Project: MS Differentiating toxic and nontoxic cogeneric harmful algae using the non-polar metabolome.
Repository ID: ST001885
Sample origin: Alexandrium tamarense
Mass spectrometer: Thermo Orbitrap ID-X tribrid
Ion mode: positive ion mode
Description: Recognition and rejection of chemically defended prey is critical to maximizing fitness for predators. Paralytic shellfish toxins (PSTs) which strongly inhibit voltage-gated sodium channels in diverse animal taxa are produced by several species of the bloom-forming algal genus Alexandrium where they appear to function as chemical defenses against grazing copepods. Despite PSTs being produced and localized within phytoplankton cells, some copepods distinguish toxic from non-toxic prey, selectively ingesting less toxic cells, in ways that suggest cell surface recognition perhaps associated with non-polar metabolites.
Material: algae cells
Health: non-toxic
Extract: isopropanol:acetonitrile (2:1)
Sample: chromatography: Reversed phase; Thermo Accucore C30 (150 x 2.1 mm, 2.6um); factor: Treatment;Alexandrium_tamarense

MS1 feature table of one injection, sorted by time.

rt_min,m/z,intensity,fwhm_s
7.28,944.828,5.9e5,4
7.28,1811.412,5.6e5,2
7.28,1785.398,4.4e5,5
7.28,935.635,3.8e5,4
7.29,938.781,3.6e6,4
7.29,762.661,2.8e6,4
7.29,856.739,2.2e6,3
7.29,813.680,1.9e6,2
7.29,870.755,1.7e6,4
7.29,836.734,1.0e6,5
7.29,791.616,9.1e5,3
7.29,887.753,8.3e5,6
7.29,996.801,7.9e5,4
7.29,833.743,6.0e5,3
7.29,846.755,5.6e5,2
7.29,906.812,5.4e5,3
7.29,1862.432,5.3e5,4
7.29,982.787,4.5e5,4
7.29,1816.367,4.1e5,6
7.29,966.812,3.8e5,4
7.30,968.770,1.9e6,4
7.30,978.755,1.3e6,3
7.30,913.711,1.2e6,3
7.30,930.812,9.8e5,4
7.30,918.755,8.9e5,6
7.30,1864.445,6.1e5,2
7.30,1913.460,6.0e5,3
7.30,882.755,5.2e5,5
7.30,864.765,5.2e5,4
7.30,832.740,5.1e5,3
7.30,775.665,4.9e5,7
7.30,1835.411,4.3e5,6
7.30,1008.859,4.2e5,4
7.31,1964.479,1.3e6,3
7.31,910.750,9.8e5,6
7.31,737.608,9.7e5,3
7.31,896.682,8.0e5,5
7.31,1011.684,7.4e5,3
7.31,458.420,6.4e5,8
7.31,1452.984,5.7e5,3
7.31,838.729,2.3e6,3
7.31,1110.848,2.1e6,3
7.31,1045.726,1.9e6,4
7.31,1124.864,1.2e6,3
7.31,754.635,1.2e6,3
7.31,1068.802,1.2e6,3
7.31,1307.362,9.8e5,4
7.31,911.753,9.2e5,3
7.31,810.697,9.0e5,3
7.31,1046.817,7.9e5,3
7.31,952.739,7.7e5,3
7.31,1143.368,7.2e5,3
7.31,1963.475,6.7e5,3
7.31,980.828,6.2e5,4
7.31,888.765,5.6e5,4
7.31,1142.368,5.3e5,3
7.31,1919.419,4.2e5,3
7.31,1063.698,3.7e5,3
7.32,1016.770,3.2e6,7
7.32,1303.364,1.6e6,4
7.32,1318.381,5.8e5,4
7.32,1304.386,4.8e5,3
7.32,1347.433,4.8e5,4
7.32,1317.380,4.4e5,6
7.32,1330.381,3.7e5,2
7.33,1402.968,1.7e6,3
7.33,843.705,8.8e5,4
7.33,493.408,7.5e5,8
7.34,838.750,2.2e6,4
7.34,479.392,1.4e6,8
7.34,1018.828,8.4e5,4
7.34,800.677,7.3e5,8
7.35,948.801,3.6e6,4
7.35,919.679,3.4e6,4
7.35,998.817,2.5e6,4
7.36,770.666,2.1e6,4
7.36,876.708,1.8e6,4
7.36,1327.063,1.5e6,5
7.36,943.758,1.3e6,4
7.36,893.742,1.2e6,4
7.36,715.545,7.4e5,3
7.36,816.705,6.8e5,2
7.36,852.708,6.6e5,2
7.36,1767.356,3.8e5,2
7.36,945.610,3.7e5,4
7.37,1510.153,1.2e6,3
7.37,750.661,3.8e5,4
7.38,942.755,1.4e6,3
7.38,801.680,4.1e5,8
7.39,1066.786,2.3e6,3
7.39,1473.185,5.8e5,4
7.39,819.648,5.8e5,3
7.39,844.739,4.9e5,3
7.39,882.776,3.9e5,3
7.40,884.771,1.2e6,4
7.40,1537.172,8.2e5,3
7.40,550.417,4.4e5,4
7.40,1666.321,4.1e5,3
7.40,1613.357,3.7e5,3
7.41,978.755,1.4e6,6
